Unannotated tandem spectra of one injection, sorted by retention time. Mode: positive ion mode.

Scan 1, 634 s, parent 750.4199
strong (>30%): 709.3794 711.3799 710.3840
medium (5-30%): 712.3801 693.3470 713.3823
weak (<5%): 695.3535 694.3537 696.3533 430.9117 653.3246 631.4218 655.3214 226.9509 709.1522 746.8454

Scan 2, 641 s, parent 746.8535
strong (>30%): 709.3808
medium (5-30%): 710.3839 711.3834 693.3505
weak (<5%): 694.3436 226.9523 654.3267 746.8495 709.5142 653.3207 744.8246 320.8620 333.0598 446.8778 632.4382 655.3162 631.4315 571.5368

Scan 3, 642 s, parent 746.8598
strong (>30%): 709.3773 710.3810
medium (5-30%): 711.3787
weak (<5%): 693.3481 226.9503 709.5817 694.3502 191.1449 744.8366 654.3147 702.8523 336.9244 631.4341 653.3096 571.2363 599.2497

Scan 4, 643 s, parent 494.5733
strong (>30%): 226.9489
medium (5-30%): 294.9344 383.3124 430.9121 381.8370 381.2940 356.9040 492.5230 396.4221 375.3542 426.8015 489.9468 492.6556 313.1982 382.2844 234.8903 262.8427 362.9261

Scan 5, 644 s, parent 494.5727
strong (>30%): 226.9487
medium (5-30%): 362.9275 270.3181 158.9637 430.9055 355.8256 242.3020 455.3193 356.9528 484.5473 485.5906 284.2890 334.7982 259.9530 271.3149 240.2637 243.2855 463.9430

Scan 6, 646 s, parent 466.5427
strong (>30%): 226.9533 242.2802 464.5221 216.2536 157.9808 158.9667 243.2973
medium (5-30%): 398.9911 284.8120 185.8878 430.7688 363.9290 159.9658 372.8796 447.4088 459.8290 362.9248

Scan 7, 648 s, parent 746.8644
strong (>30%): 709.3802 710.3855
medium (5-30%): 711.3814 693.3422 226.9505
weak (<5%): 694.3528 362.9240 695.3560 158.9610 653.3226 744.8292 283.0361 206.1081 200.9555 388.8315 451.5148 743.8497 442.8766

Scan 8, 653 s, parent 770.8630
strong (>30%): 226.9502
medium (5-30%): 430.9114 362.9283 498.9013 566.8902 158.9632 227.9490 523.6183 362.9720 702.8630 707.6364 713.3873 461.3145 270.9683 294.8592 219.1015 568.8085 417.0201

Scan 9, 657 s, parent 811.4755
strong (>30%): 555.2233 583.2501 226.9495 556.2205 584.2480 158.9618
medium (5-30%): 430.9080 270.9807 404.8227 674.7650 557.2218 301.2064 230.9874 694.9374 540.8961 809.5073 272.9895 641.1391

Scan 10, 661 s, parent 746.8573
strong (>30%): 709.3754 710.3762
medium (5-30%): 711.3793 226.9499 653.3243 693.3475 583.8687 694.3474 744.8330
weak (<5%): 710.2592 158.9666 700.6907 446.8857 447.1424 294.9444 442.8609 611.7413 654.3207

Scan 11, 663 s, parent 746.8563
strong (>30%): 709.3787 710.3865
medium (5-30%): 711.3744 226.9478 746.8524 430.9172 362.9246 744.8281 744.5347 693.3500 608.8781 467.5389 320.8711 431.9259 407.7811 135.0533 200.9503 232.9090

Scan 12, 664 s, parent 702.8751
strong (>30%): 226.9506 430.9135
medium (5-30%): 566.8865 498.9014 158.9623 362.9294 634.8757 122.8956 456.8619 699.7426 466.5295 431.0030 144.0642 567.8734 635.4381 90.9801 227.9566 233.2245

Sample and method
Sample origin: Cyanobacteria
MS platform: maXis
Preparation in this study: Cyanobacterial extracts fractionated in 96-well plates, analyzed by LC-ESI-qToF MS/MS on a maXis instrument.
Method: LC-ESI-qToF MS/MS, maXis
Title: Cyanobacteria
